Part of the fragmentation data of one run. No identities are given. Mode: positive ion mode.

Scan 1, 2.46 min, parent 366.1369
# Ion m/z,I(rel)
135.047,18
141.966,8
202.872,16
223.088,38
225.022,17
275.113,5
281.114,18
302.153,16
324.755,6
333.133,25
336.852,5
337.163,17
347.191,17
348.078,14
349.219,20
351.014,18
363.773,5
366.139,100

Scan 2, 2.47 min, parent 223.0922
# Ion m/z,I(rel)
107.002,29
128.946,39
134.915,63
165.125,52
167.103,79
202.091,11
210.099,74
220.188,87
221.072,34
221.116,60
223.091,100

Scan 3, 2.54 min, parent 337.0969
# Ion m/z,I(rel)
110.075,86
141.033,56
141.056,62
153.934,63
155.916,73
171.137,65
177.009,70
219.146,67
221.128,52
225.099,63
238.025,65
252.236,83
253.090,57
256.066,59
262.140,48
263.143,67
281.204,67
299.178,70
304.316,51
312.684,100
332.842,79
335.174,63

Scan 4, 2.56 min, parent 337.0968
# Ion m/z,I(rel)
127.052,54
149.045,43
175.092,51
187.934,36
189.071,42
190.027,43
192.013,34
195.056,43
203.235,56
223.097,39
249.075,47
257.236,38
258.902,36
262.037,44
271.014,44
276.001,46
281.051,43
316.359,35
319.172,39
320.946,36
323.174,100
332.138,60

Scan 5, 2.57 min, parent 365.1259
# Ion m/z,I(rel)
243.109,100
253.097,48
275.948,40
278.102,71
287.054,67
299.168,65
301.150,51
303.351,38
304.086,48
319.147,78
332.388,78
346.179,41
355.859,65

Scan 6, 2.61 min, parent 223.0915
# Ion m/z,I(rel)
79.963,18
157.956,17
161.091,12
164.915,11
171.122,15
178.040,21
197.130,17
201.030,20
205.942,22
207.101,13
221.107,4
221.151,21
223.092,100

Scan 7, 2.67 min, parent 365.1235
# Ion m/z,I(rel)
89.000,69
135.079,76
139.043,96
167.059,98
207.915,80
233.076,73
237.129,78
239.039,71
269.189,94
280.124,82
283.086,100
296.156,90
297.847,92
301.099,90
302.132,25
315.206,96
363.197,94

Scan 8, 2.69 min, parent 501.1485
# Ion m/z,I(rel)
133.069,38
153.025,28
170.066,26
179.040,29
207.129,26
224.983,22
269.114,34
279.121,31
299.140,26
319.140,32
356.231,15
379.127,36
390.115,35
434.174,30
437.373,32
439.123,28
442.299,30
447.951,38
475.755,37
483.150,22
499.331,16
501.155,100

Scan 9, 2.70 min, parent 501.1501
# Ion m/z,I(rel)
110.070,18
185.075,17
191.999,27
227.089,20
249.104,17
281.137,19
291.064,16
298.201,17
300.978,17
308.133,18
311.141,17
336.045,27
379.100,20
383.063,22
400.108,23
406.210,17
421.703,24
489.713,22
499.108,20
499.206,21
499.255,17
501.157,100

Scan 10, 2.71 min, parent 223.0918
# Ion m/z,I(rel)
83.060,23
105.067,21
123.042,30
137.055,16
137.097,25
141.951,20
189.131,31
210.104,4
221.079,9
221.175,8
223.094,100

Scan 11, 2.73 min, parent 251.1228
# Ion m/z,I(rel)
109.064,100
118.066,58
121.098,58
148.072,68
159.149,20
163.077,60
165.061,58
185.980,50
190.807,77
191.057,55
193.052,88
202.790,67
207.063,45
208.101,73
231.060,45
236.109,68
236.213,88
248.815,33
249.120,65
249.145,80

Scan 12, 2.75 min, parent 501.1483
# Ion m/z,I(rel)
94.980,86
110.073,53
113.058,58
123.046,56
126.054,55
189.044,58
194.057,53
197.108,73
219.014,58
231.102,61
231.269,53
235.089,56
263.806,56
289.092,64
345.103,100
364.126,74
378.438,53
403.723,56
436.126,65
441.191,65
464.046,57
489.123,73

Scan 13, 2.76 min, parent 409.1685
# Ion m/z,I(rel)
107.088,33
163.108,46
181.054,39
186.064,67
209.077,66
213.078,84
221.071,54
275.139,100
278.158,63
287.109,24
296.170,53
300.205,54
318.124,64
323.139,54
325.128,63
331.141,79
345.802,54
370.119,43
371.838,49
405.485,69

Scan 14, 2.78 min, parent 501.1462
# Ion m/z,I(rel)
107.053,84
122.075,89
167.066,79
183.117,89
191.047,86
218.090,92
252.132,79
284.702,79
287.136,79
384.209,100
391.138,76
404.476,76
417.374,94
459.674,89
468.494,73
477.185,98
481.184,81
485.999,95
487.984,79
489.986,98
495.957,94
498.149,76

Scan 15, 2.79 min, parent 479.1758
# Ion m/z,I(rel)
159.076,53
159.116,52
167.066,68
182.060,50
184.068,48
185.079,70
194.057,48
195.989,48
209.083,76
227.092,55
251.092,78
263.096,50
283.172,49
286.128,48
299.114,56
317.125,100
353.064,49
356.134,58
358.203,50
369.103,49
400.172,63
476.207,51

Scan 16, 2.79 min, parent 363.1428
# Ion m/z,I(rel)
125.059,73
139.031,73
143.032,46
167.067,48
169.071,69
181.054,100
181.121,48
188.068,56
191.038,58
197.110,46
200.805,59
219.087,39
221.077,80
221.098,42
255.130,41
261.152,56
269.242,37
273.073,46
301.137,55
316.122,63
329.123,55
345.132,42

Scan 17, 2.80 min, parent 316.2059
# Ion m/z,I(rel)
102.092,14
106.036,13
131.052,11
133.033,17
144.060,13
151.034,12
172.999,13
174.098,12
182.056,14
183.111,15
187.114,12
194.065,26
197.078,23
203.067,14
221.079,12
223.055,12
252.138,17
256.104,13
263.086,18
264.106,16
265.171,14
316.210,100

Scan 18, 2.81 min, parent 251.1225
# Ion m/z,I(rel)
110.979,10
113.092,13
120.084,19
125.066,13
141.073,14
142.065,13
153.094,14
174.066,14
175.034,10
175.129,10
192.971,16
209.080,18
211.981,12
227.209,12
235.092,11
239.880,19
249.112,13
251.123,100

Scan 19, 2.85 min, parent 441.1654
# Ion m/z,I(rel)
193.079,45
205.086,32
209.079,45
237.123,38
239.125,31
241.146,36
249.066,32
251.068,33
257.134,47
264.100,32
265.142,100
272.081,39
279.128,34
281.134,36
285.112,36
308.046,39
320.664,39
324.070,34
329.048,34
421.221,46
439.108,48
439.152,43

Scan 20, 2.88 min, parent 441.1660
# Ion m/z,I(rel)
124.055,100
135.990,49
199.080,84
205.041,45
209.085,84
241.133,65
263.095,61
267.169,94
282.112,59
283.156,73
283.719,51
309.137,63
316.133,73
320.739,96
344.031,98
344.796,25
347.191,43
379.089,86
392.844,49
439.132,35
439.195,35
439.337,80

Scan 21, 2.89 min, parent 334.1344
# Ion m/z,I(rel)
122.037,41
135.001,46
137.064,57
143.078,49
144.084,54
146.069,42
155.068,43
156.053,46
182.783,48
188.070,69
201.124,50
205.099,100
211.127,49
218.108,44
221.078,59
261.107,54
270.933,47
296.085,43
311.098,52
312.154,42
321.702,41
334.138,53

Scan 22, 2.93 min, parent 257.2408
# Ion m/z,I(rel)
157.102,68
193.068,92
193.119,92
195.112,86
200.067,84
203.184,84
208.027,80
211.116,72
219.211,78
223.088,82
223.133,74
236.997,88
237.108,78
237.221,68
238.095,74
239.024,96
239.125,72
242.021,90
245.081,80
255.081,100
255.156,92
255.255,80

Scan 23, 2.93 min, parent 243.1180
# Ion m/z,I(rel)
95.044,20
114.095,22
116.061,24
119.083,21
129.102,19
132.098,21
140.072,19
143.070,20
143.099,23
153.057,20
156.977,23
165.161,20
177.091,22
199.181,25
211.130,20
218.049,31
223.059,19
223.142,23
225.126,28
241.084,21
241.105,23
241.140,100

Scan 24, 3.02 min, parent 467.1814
# Ion m/z,I(rel)
137.057,73
155.070,56
191.071,51
209.085,53
229.164,47
244.097,44
247.119,41
265.162,64
267.182,70
269.170,48
281.134,100
282.119,44
308.119,47
314.179,47
324.149,58
355.252,56
360.141,70
374.044,56
396.105,47
419.047,66
419.112,45
439.182,88

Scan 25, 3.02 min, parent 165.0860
# Ion m/z,I(rel)
120.075,43
123.049,100
140.983,38
145.003,13
165.089,90

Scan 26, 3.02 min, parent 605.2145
# Ion m/z,I(rel)
193.088,23
205.123,25
255.035,25
265.155,34
281.134,27
291.102,27
295.191,27
299.140,26
309.143,25
327.173,25
336.078,22
337.111,22
365.134,29
389.125,24
409.185,23
506.616,23
529.066,26
579.668,34
603.044,30
603.236,34
603.499,46
605.221,100

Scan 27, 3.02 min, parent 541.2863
# Ion m/z,I(rel)
181.044,35
181.068,40
265.142,32
278.035,37
280.112,40
281.138,39
283.112,67
283.154,100
343.103,61
387.094,35
414.172,34
420.494,50
439.662,38
485.516,37
485.683,33
499.113,34
519.015,40
537.527,33
538.968,36
539.182,53
539.282,60
539.573,33

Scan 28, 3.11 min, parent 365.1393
# Ion m/z,I(rel)
107.086,10
111.922,9
151.076,8
171.145,9
179.008,9
193.996,8
195.120,7
197.082,10
223.133,10
234.123,9
243.093,6
247.082,6
289.068,12
307.131,8
325.081,9
341.198,10
346.131,6
347.102,6
348.189,7
363.132,7
363.171,10
365.137,100

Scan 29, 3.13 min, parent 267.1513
# Ion m/z,I(rel)
102.047,14
107.039,14
119.087,14
131.109,16
132.061,17
159.121,17
167.100,17
174.061,14
174.957,15
179.070,23
185.150,16
191.096,16
198.070,17
199.102,16
210.084,15
229.212,15
249.109,100
249.145,23
249.179,15
251.205,14
265.112,46
265.144,40

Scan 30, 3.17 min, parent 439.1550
# Ion m/z,I(rel)
149.137,64
166.049,90
169.025,81
231.114,76
249.116,52
264.058,82
268.077,75
271.113,54
305.108,63
310.092,61
312.153,66
327.219,69
338.666,94
346.100,67
354.108,69
355.173,57
396.113,58
411.139,64
420.086,66
423.196,82
436.234,69
439.158,100

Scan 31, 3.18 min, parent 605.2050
# Ion m/z,I(rel)
167.066,42
237.003,34
255.146,39
260.156,38
271.103,47
293.146,54
323.145,51
357.134,52
363.135,48
365.126,42
366.130,42
367.220,38
383.137,46
441.295,37
469.115,34
507.149,40
511.087,44
557.567,39
558.601,39
587.091,46
588.234,46
603.207,100

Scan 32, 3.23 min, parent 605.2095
# Ion m/z,I(rel)
120.084,12
197.088,9
198.106,10
205.061,11
215.090,9
261.106,12
275.070,10
320.123,11
321.131,9
323.175,10
337.163,9
353.165,10
371.113,9
375.135,9
479.758,12
484.215,11
514.156,12
574.090,9
602.710,12
603.204,45
603.279,10
605.218,100

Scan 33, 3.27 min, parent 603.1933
# Ion m/z,I(rel)
171.104,13
175.115,10
180.087,12
219.114,10
267.121,16
269.098,12
321.126,9
329.134,9
331.160,11
338.121,10
359.217,10
369.241,10
419.210,11
429.715,11
454.882,10
490.714,12
505.174,12
505.774,10
523.190,11
553.692,11
601.535,10
603.201,100

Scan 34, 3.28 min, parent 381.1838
# Ion m/z,I(rel)
121.045,29
181.054,30
193.151,30
195.040,30
196.173,28
199.040,38
201.019,35
209.110,45
249.098,33
250.085,39
266.031,34
267.162,27
293.124,39
309.896,37
310.086,29
325.160,33
333.140,32
338.135,29
359.319,30
376.840,48
379.170,100
379.211,61

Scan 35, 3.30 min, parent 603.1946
# Ion m/z,I(rel)
135.084,25
209.067,18
257.038,15
269.078,15
279.155,16
281.080,22
291.115,16
307.155,17
312.121,19
323.164,22
333.169,16
349.167,18
405.292,17
461.173,30
464.226,16
472.253,18
489.682,16
552.217,24
558.262,27
582.114,16
601.486,24
603.202,100

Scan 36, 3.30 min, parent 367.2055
# Ion m/z,I(rel)
101.961,12
108.958,17
139.085,18
166.111,16
175.142,15
209.076,15
219.904,13
223.204,11
233.076,16
248.984,12
262.066,15
263.114,12
299.195,13
349.204,11
351.208,14
356.070,15
358.150,15
360.058,11
364.418,11
365.134,100
365.195,24
367.206,50

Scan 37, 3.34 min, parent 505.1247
# Ion m/z,I(rel)
77.112,64
131.910,70
149.125,71
165.132,70
195.168,55
213.184,62
216.104,64
249.164,61
263.131,99
264.200,61
265.039,58
265.107,100
265.155,58
267.154,59
313.093,57
371.217,58
390.091,81
446.373,67
453.745,61
476.559,70
503.107,59
503.159,64

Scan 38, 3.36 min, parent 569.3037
# Ion m/z,I(rel)
132.867,60
166.159,54
181.046,55
195.073,54
255.919,51
267.120,59
273.086,78
308.153,61
309.163,78
311.254,67
323.147,100
325.202,78
338.110,68
408.155,57
482.674,52
539.102,72
554.221,52
566.182,79
566.290,70
567.101,90
567.357,55
567.551,56

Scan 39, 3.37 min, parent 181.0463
# Ion m/z,I(rel)
97.971,16
105.067,14
108.023,16
122.101,16
123.009,18
128.073,9
130.970,14
131.088,23
134.077,20
135.927,26
136.092,16
141.960,46
142.015,12
142.058,10
153.052,15
163.947,19
179.088,14
179.110,15
181.050,100

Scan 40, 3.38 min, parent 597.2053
# Ion m/z,I(rel)
128.059,50
143.111,51
167.071,39
181.051,41
195.103,43
209.104,40
265.105,34
272.093,35
337.107,67
338.098,35
339.172,35
386.084,43
409.196,40
417.152,100
432.123,40
435.128,42
435.165,50
438.169,40
472.163,39
563.197,39
577.585,39
579.174,37

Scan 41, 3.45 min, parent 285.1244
# Ion m/z,I(rel)
120.095,87
121.019,66
151.042,43
158.088,67
167.028,51
197.082,60
208.170,58
209.136,55
211.127,63
225.147,36
229.121,46
231.132,58
232.933,76
233.070,73
245.099,61
247.075,42
250.148,64
257.245,36
265.129,61
268.021,66
268.209,70
283.154,100

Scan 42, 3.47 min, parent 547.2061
# Ion m/z,I(rel)
115.958,17
148.087,22
173.051,17
184.085,17
203.107,16
267.152,38
268.168,16
285.130,17
285.159,16
303.120,15
307.110,19
307.153,24
308.724,24
337.100,17
344.031,16
383.161,16
391.165,24
399.145,21
544.685,18
545.211,32
545.470,16
547.209,100

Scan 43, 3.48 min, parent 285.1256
# Ion m/z,I(rel)
109.924,7
114.906,12
115.060,9
127.081,7
127.990,6
147.025,6
155.048,8
155.105,7
182.065,7
225.111,7
244.233,6
249.163,10
252.078,6
253.144,7
258.098,10
266.138,7
267.188,6
269.173,8
270.808,7
283.160,9
283.237,8
285.130,100

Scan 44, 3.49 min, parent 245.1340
# Ion m/z,I(rel)
90.092,15
125.093,48
128.946,15
135.077,14
145.067,16
154.092,15
169.058,17
169.084,14
171.101,25
172.110,18
183.103,19
183.184,17
198.184,16
207.137,22
209.113,17
209.133,19
209.159,15
227.123,36
236.088,15
243.099,18
243.134,16
245.138,100

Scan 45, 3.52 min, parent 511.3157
# Ion m/z,I(rel)
109.027,19
158.051,13
182.052,16
185.083,15
201.129,17
223.127,15
239.113,14
243.031,16
263.079,14
263.117,16
265.145,16
267.157,100
268.159,34
269.161,14
297.098,13
338.249,13
343.094,14
360.119,21
398.108,14
479.252,15
493.252,14
509.282,21

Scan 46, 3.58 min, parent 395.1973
# Ion m/z,I(rel)
107.080,9
123.044,6
159.033,5
172.071,6
211.176,6
234.138,6
241.081,7
241.133,7
252.151,6
252.274,5
265.139,5
279.890,6
286.068,6
315.111,8
350.127,8
357.217,8
365.746,5
378.213,8
382.674,6
393.186,22
393.227,5
395.203,100

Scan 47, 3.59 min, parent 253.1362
# Ion m/z,I(rel)
91.053,10
113.062,18
124.115,18
129.066,17
133.102,15
135.072,16
167.146,17
169.126,17
183.074,18
191.143,10
203.141,19
206.097,15
211.069,13
216.148,17
233.152,19
235.065,14
235.137,20
236.042,14
236.177,17
251.040,9
251.124,20
253.139,100

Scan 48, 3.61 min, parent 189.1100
# Ion m/z,I(rel)
82.068,8
97.099,11
107.082,9
115.892,14
125.095,18
126.096,10
128.969,12
135.087,11
143.106,23
144.053,10
147.115,12
149.108,11
153.090,10
153.126,12
161.038,7
168.802,13
171.101,100
171.140,18
172.107,12
183.972,8
187.138,9
189.112,54

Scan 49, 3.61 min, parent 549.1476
# Ion m/z,I(rel)
110.069,31
185.124,38
193.085,34
263.085,42
267.157,39
279.122,38
307.151,100
307.721,43
308.158,32
309.182,36
310.177,32
337.104,35
359.093,36
364.993,32
367.053,48
372.111,45
455.146,39
524.849,51
534.206,43
537.616,52
546.215,33
547.163,70

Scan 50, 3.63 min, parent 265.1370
# Ion m/z,I(rel)
99.028,8
105.068,10
130.108,8
139.071,7
153.035,8
167.113,16
191.122,10
200.086,7
205.088,9
207.104,8
208.170,9
209.114,12
218.769,8
232.135,8
245.070,9
246.129,8
247.022,8
247.113,8
249.120,7
250.164,9
263.126,26
265.138,100

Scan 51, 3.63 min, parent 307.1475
# Ion m/z,I(rel)
84.083,55
89.068,58
97.032,56
130.136,54
140.990,72
161.103,72
173.130,59
179.198,76
194.076,42
201.112,77
206.097,49
216.125,68
217.822,61
234.159,72
237.071,61
240.809,61
249.104,59
265.084,56
268.093,52
281.077,51
288.135,65
305.134,100

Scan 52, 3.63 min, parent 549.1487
# Ion m/z,I(rel)
137.062,17
151.086,18
162.100,23
182.049,16
193.099,20
237.144,17
261.116,14
267.151,16
289.102,19
307.153,35
308.164,15
309.137,16
365.135,16
366.138,17
434.104,26
437.266,20
485.143,16
507.122,17
512.105,16
547.177,23
547.310,18
549.156,100

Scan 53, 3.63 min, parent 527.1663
# Ion m/z,I(rel)
77.871,16
102.910,18
153.053,26
163.930,19
165.089,17
170.056,16
175.081,15
181.014,16
181.050,100
181.110,16
185.080,29
186.086,17
199.061,18
265.148,18
275.060,16
325.091,50
331.007,15
339.106,14
343.101,21
384.022,17
489.317,16
525.159,15

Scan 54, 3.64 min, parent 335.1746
# Ion m/z,I(rel)
90.102,68
98.869,74
113.058,51
124.948,54
130.061,53
137.104,72
171.998,100
177.229,56
179.070,54
201.932,71
215.920,51
219.161,54
221.246,40
229.046,40
230.075,88
251.134,48
273.116,65
283.136,68
293.024,53
307.152,54
312.073,54
333.169,41

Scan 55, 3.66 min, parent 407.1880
# Ion m/z,I(rel)
114.091,67
136.968,64
179.107,65
183.065,56
186.067,76
189.134,58
203.133,64
213.078,65
267.139,67
267.191,62
303.091,59
325.199,53
331.112,50
331.145,71
363.070,65
363.181,50
366.111,100
391.204,58
405.148,85
405.197,70
405.248,51
405.372,70

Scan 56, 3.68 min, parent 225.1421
# Ion m/z,I(rel)
125.023,25
137.101,42
141.963,41
149.057,27
173.101,18
180.073,38
181.124,35
184.882,6
184.985,24
187.073,39
191.139,35
202.082,52
205.146,8
207.136,69
208.139,30
209.113,11
209.151,73
210.153,32
214.070,50
222.090,48
223.097,39
223.132,100

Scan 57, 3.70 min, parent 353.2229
# Ion m/z,I(rel)
95.083,13
111.077,11
127.073,15
179.033,19
209.115,12
223.130,13
227.096,11
258.086,16
266.096,14
267.155,12
271.100,18
319.133,15
322.159,18
332.109,18
335.153,16
335.218,12
337.173,15
350.716,16
351.101,18
351.175,39
351.213,32
353.224,100

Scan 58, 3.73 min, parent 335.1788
# Ion m/z,I(rel)
99.038,53
112.055,70
143.089,54
145.082,43
146.093,61
149.062,51
179.000,42
181.051,39
207.975,47
223.091,46
229.975,53
233.191,67
247.075,38
263.127,59
265.009,43
272.067,48
276.160,65
294.244,38
296.944,54
322.009,51
333.136,49
335.182,100

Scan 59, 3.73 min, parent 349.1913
# Ion m/z,I(rel)
109.102,23
151.071,25
171.093,28
201.169,28
215.102,23
224.025,25
229.097,25
243.090,28
245.114,21
245.158,27
246.153,25
275.135,22
292.074,34
293.180,30
296.105,30
297.177,23
313.057,24
318.799,40
329.325,24
333.190,26
334.176,34
349.195,100

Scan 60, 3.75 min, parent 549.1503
# Ion m/z,I(rel)
140.044,24
155.809,25
157.066,25
178.075,24
189.134,33
197.012,25
225.123,26
233.073,48
267.158,27
273.115,30
295.187,28
331.159,27
335.884,30
337.107,100
337.202,24
338.151,25
343.156,28
354.291,27
390.110,27
436.171,30
515.135,28
547.262,44

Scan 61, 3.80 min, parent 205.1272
# Ion m/z,I(rel)
138.827,56
141.021,52
178.120,100
180.985,42
189.964,49
190.060,35
192.074,46

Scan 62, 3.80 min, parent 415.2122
# Ion m/z,I(rel)
116.049,15
143.082,16
179.065,16
231.024,15
233.078,100
234.084,17
235.086,15
246.094,14
257.147,15
258.140,16
259.088,14
259.138,14
300.157,15
341.136,14
351.208,17
364.229,17
375.092,20
395.248,18
397.165,15
397.188,16
401.172,15
413.156,20

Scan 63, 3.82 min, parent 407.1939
# Ion m/z,I(rel)
125.097,84
137.062,63
146.979,60
161.096,63
181.051,72
188.114,91
207.066,73
235.101,57
251.121,71
267.110,63
267.159,61
285.206,56
323.096,56
334.707,55
335.090,72
353.176,71
353.251,59
360.107,80
390.197,57
396.172,57
405.186,100
405.260,56

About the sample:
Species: Homo sapiens
Acquired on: maXis
Preparation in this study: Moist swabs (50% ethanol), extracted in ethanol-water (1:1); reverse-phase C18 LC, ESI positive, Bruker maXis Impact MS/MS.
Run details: extract: ethanol-water (1:1); method: electrospray ionization (positive), C18 reverse phase, maXis Impact; clinical group: healthy; material: skin swab
Dataset: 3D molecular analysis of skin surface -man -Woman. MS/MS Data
